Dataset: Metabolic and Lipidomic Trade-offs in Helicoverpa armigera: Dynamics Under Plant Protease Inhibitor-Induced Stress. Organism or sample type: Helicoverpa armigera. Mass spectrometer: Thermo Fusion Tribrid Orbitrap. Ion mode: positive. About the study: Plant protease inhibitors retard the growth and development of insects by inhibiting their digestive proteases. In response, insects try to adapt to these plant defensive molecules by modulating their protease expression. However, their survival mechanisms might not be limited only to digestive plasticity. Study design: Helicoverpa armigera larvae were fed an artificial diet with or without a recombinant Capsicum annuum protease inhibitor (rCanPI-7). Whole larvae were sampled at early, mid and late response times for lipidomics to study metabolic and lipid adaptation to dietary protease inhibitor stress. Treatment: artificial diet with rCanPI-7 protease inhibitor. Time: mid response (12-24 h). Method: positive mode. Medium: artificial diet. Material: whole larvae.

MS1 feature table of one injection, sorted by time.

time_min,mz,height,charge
2.47,499.267,1.4e5,-
2.47,1028.086,1.3e5,-
2.49,570.418,6.9e5,1
2.49,432.289,6.4e5,-
2.49,520.288,4.2e5,-
2.49,447.260,4.0e5,1
2.49,409.320,2.3e5,-
2.49,582.309,1.9e5,-
2.49,680.476,1.6e5,-
2.49,447.114,1.3e5,-
2.49,782.565,9.3e4,-
2.49,1022.610,7.2e4,-
2.52,460.279,1.1e6,1
2.52,618.397,2.8e5,-
2.52,520.423,1.8e5,-
2.52,366.334,1.6e5,-
2.52,520.441,1.6e5,-
2.52,391.293,1.5e5,-
2.52,410.408,8.8e4,-
2.55,526.391,5.8e5,1
2.55,1030.592,1.5e5,-
2.55,263.235,1.5e5,-
2.58,1041.627,3.4e5,-
2.58,560.300,1.3e5,-
2.58,1023.559,1.1e5,-
2.61,977.555,4.2e5,-
2.61,1051.616,3.2e5,2
2.61,507.365,1.9e5,2
2.61,564.374,1.3e5,-
2.61,548.331,1.2e5,-
2.61,506.286,1.1e5,-
2.61,325.235,9.7e4,-
2.61,678.475,9.5e4,-
2.61,275.199,7.6e4,-
2.64,1041.584,6.6e5,1
2.64,482.366,5.0e5,1
2.64,1031.095,2.4e5,1
2.64,485.854,2.1e5,-
2.64,546.276,1.9e5,-
2.64,972.596,1.7e5,1
2.64,1031.595,1.4e5,2
2.64,466.290,1.1e5,-
2.64,1129.634,1.0e5,-
2.64,511.301,1.0e5,-
2.67,849.664,9.7e5,1
2.67,355.282,4.7e5,1
2.67,438.340,4.7e5,1
2.67,840.568,4.5e5,1
2.67,623.915,1.5e5,-
2.67,503.331,1.2e5,-
2.67,952.672,1.1e5,1
2.67,791.951,1.1e5,-
2.67,372.345,8.2e4,-
2.67,493.290,6.8e4,-
2.70,546.352,5.4e5,1
2.70,560.289,2.3e5,-
2.70,914.605,1.9e5,1
2.70,1042.085,1.6e5,-
2.70,545.328,1.4e5,-
2.70,601.902,1.4e5,-
2.70,307.225,1.4e5,-
2.70,584.223,8.6e4,-
2.70,1065.605,6.8e4,-
2.70,1012.582,6.3e4,-
2.70,1109.569,6.1e4,-
2.70,421.313,6.1e4,-
2.73,463.340,6.6e5,2
2.73,485.353,4.3e5,-
2.73,908.647,3.2e5,1
2.73,394.314,2.4e5,1
2.73,590.241,1.7e5,-
2.73,579.386,1.7e5,2
2.73,1028.605,1.5e5,1
2.73,352.316,1.1e5,-
2.73,412.339,1.0e5,-
2.73,999.536,9.6e4,-
2.73,590.423,9.1e4,-
2.73,330.357,7.6e4,-
2.73,322.272,7.0e4,-
2.73,862.548,7.0e4,-
2.76,838.552,9.4e5,1
2.76,395.274,5.9e5,1
2.76,610.306,5.5e5,1
2.76,330.344,2.2e5,1
2.76,377.287,1.7e5,1
2.76,453.267,1.0e5,-
2.76,227.199,6.3e4,-
2.79,485.287,6.2e5,1
2.79,522.253,3.5e5,-
2.79,509.276,2.9e5,1
2.79,860.534,1.8e5,1
2.79,601.399,1.7e5,-
2.79,530.344,1.4e5,1
2.79,1058.646,1.3e5,1
2.79,557.374,1.2e5,-
2.79,397.303,1.2e5,-
2.79,530.318,1.1e5,1
2.79,555.289,1.0e5,-
2.79,333.261,8.6e4,-
2.79,330.353,8.2e4,-
2.79,350.288,7.3e4,-
2.79,600.276,6.1e4,-
2.79,355.243,6.1e4,-
2.82,441.327,8.4e5,2
2.82,864.621,6.2e5,1
2.82,506.417,3.0e5,1
2.82,539.317,2.6e5,-
2.82,531.332,2.4e5,1
2.82,411.248,2.0e5,1
2.82,348.720,1.4e5,-
2.82,535.361,1.4e5,-
2.82,316.283,1.1e5,-
2.82,678.292,1.0e5,-
2.82,924.495,1.0e5,1
2.82,428.240,9.1e4,-
2.82,902.513,9.0e4,-
2.82,533.338,8.3e4,-
2.82,525.250,8.0e4,-
2.82,518.336,7.9e4,-
2.82,424.303,7.4e4,-
2.82,632.451,6.9e4,-
2.82,658.228,6.3e4,-
2.85,326.376,6.9e5,1
2.85,400.209,5.9e5,1
2.85,319.222,1.7e5,-
2.85,401.227,1.4e5,-
2.85,383.183,1.1e5,-
2.85,417.201,1.0e5,-
2.85,805.510,6.3e4,-
2.88,523.263,1.4e6,1
2.88,539.237,1.0e6,1
2.88,279.230,6.2e5,1
2.88,419.314,4.3e5,2
2.88,353.264,3.2e5,1
2.88,379.246,2.0e5,1
2.88,516.329,1.4e5,1
2.88,341.204,1.3e5,-
2.88,547.279,1.2e5,-
2.91,328.283,9.1e5,1
2.91,501.282,8.3e5,1
2.91,488.298,4.7e5,1
2.91,297.240,4.0e5,1
2.91,300.324,2.9e5,1
2.91,353.194,2.6e5,1
2.91,326.707,1.7e5,-
2.91,509.227,1.7e5,1
2.91,272.257,1.3e5,-
2.91,493.254,1.1e5,-
2.91,789.983,1.0e5,2
2.91,878.512,8.1e4,-
2.91,890.604,6.6e4,-
2.91,409.191,6.5e4,-
2.91,783.569,6.0e4,-
2.94,374.257,1.3e6,1
2.94,1037.648,5.6e5,1
2.94,1018.593,5.6e5,-
2.94,471.271,4.9e5,1
2.94,836.534,2.6e5,1
2.94,327.335,2.4e5,-
2.94,995.602,2.1e5,1
2.94,497.316,2.0e5,-
2.94,313.272,1.7e5,1
2.94,497.361,1.6e5,-
2.94,496.303,1.5e5,-
2.94,496.377,1.3e5,-
2.94,900.495,1.1e5,1
2.94,502.371,1.0e5,-
2.94,445.246,9.1e4,-
2.94,307.309,8.6e4,-
2.94,1034.566,7.9e4,-
2.94,1105.635,7.3e4,-
2.94,655.296,6.9e4,-
2.94,496.385,6.3e4,-
2.94,599.377,6.2e4,-
2.98,1013.648,1.0e6,1
2.98,400.376,7.9e5,1
2.98,991.667,6.6e5,1
2.98,973.620,3.0e5,1
2.98,765.984,2.4e5,2
2.98,777.984,2.0e5,2
2.98,1017.583,1.5e5,-
2.98,781.638,9.9e4,1
2.98,641.494,8.5e4,-
2.98,825.664,8.5e4,-
2.98,489.311,8.1e4,-
2.98,557.875,7.8e4,-
2.98,716.263,6.1e4,-
3.01,586.306,6.9e5,1
3.01,478.326,5.2e5,1
3.01,1000.583,2.4e5,1
3.01,851.680,1.4e5,1
3.01,496.371,1.2e5,-
3.01,722.280,1.0e5,-
3.01,499.632,9.6e4,-
3.01,493.075,9.2e4,-
3.01,580.289,7.9e4,-
3.01,356.335,6.9e4,-
3.04,978.601,2.0e5,1
3.04,654.293,1.8e5,-
3.04,648.276,9.0e4,-
